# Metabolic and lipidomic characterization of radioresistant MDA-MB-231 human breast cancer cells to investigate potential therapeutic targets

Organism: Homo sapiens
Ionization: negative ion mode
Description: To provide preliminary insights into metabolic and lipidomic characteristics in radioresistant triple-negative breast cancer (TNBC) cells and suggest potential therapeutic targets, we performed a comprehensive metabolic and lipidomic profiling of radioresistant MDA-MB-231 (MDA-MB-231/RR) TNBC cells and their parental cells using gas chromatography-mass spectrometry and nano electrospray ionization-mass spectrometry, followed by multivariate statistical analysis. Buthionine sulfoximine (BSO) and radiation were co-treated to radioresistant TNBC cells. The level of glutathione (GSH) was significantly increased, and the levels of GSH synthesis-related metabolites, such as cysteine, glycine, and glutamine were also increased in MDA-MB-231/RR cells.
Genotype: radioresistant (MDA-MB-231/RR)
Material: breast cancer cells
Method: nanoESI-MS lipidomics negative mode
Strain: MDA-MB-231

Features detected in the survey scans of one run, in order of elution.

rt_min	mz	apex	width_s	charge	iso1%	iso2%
0.59	776.5	3.9e3	6	1	62	-
0.59	1066.7	3.8e3	8	-	-	-
0.59	1086.8	3.4e3	7	-	-	-
0.59	576.6	3.1e3	3	-	-	-
0.59	641.3	3.0e3	6	-	-	-
0.59	556.2	2.7e3	12	-	-	-
0.59	595.8	5.8e3	5	-	-	-
0.59	865.4	3.1e3	6	-	-	-
0.59	580.7	2.8e3	1	-	-	-
0.60	887.6	6.7e3	8	-	-	-
0.60	818.4	5.9e3	7	-	-	-
0.60	538.0	5.8e3	11	-	-	-
0.60	607.6	4.2e3	2	-	-	-
0.60	809.3	4.1e3	1	-	-	-
0.60	1068.6	4.0e3	17	1	78	-
0.60	1014.7	2.9e3	6	-	-	-
0.60	582.6	6.3e3	6	-	-	-
0.60	783.7	4.2e3	2	-	-	-
0.60	616.6	4.1e3	3	-	-	-
0.60	575.8	3.6e3	1	-	-	-
0.60	634.0	3.1e3	13	-	-	-
0.60	764.5	3.1e3	11	-	-	-
0.60	1087.1	2.9e3	12	-	-	-
0.60	601.9	2.8e3	2	-	-	-
0.60	606.1	2.8e3	2	-	-	-
0.60	761.0	6.3e3	6	-	-	-
0.60	607.0	5.7e3	4	-	-	-
0.60	550.1	5.0e3	8	-	-	-
0.60	836.4	4.6e3	11	-	-	-
0.60	618.1	4.1e3	6	1	45	-
0.60	1030.6	4.0e3	8	-	-	-
0.60	1067.4	3.7e3	16	-	-	-
0.60	624.5	3.5e3	1	-	-	-
0.60	630.2	3.3e3	10	-	-	-
0.60	844.5	3.2e3	7	-	-	-
0.60	599.6	3.2e3	5	-	-	-
0.60	1037.7	3.0e3	5	-	-	-
0.60	816.4	2.7e3	5	-	-	-
0.60	561.0	6.6e3	12	-	-	-
0.60	577.8	5.8e3	4	-	-	-
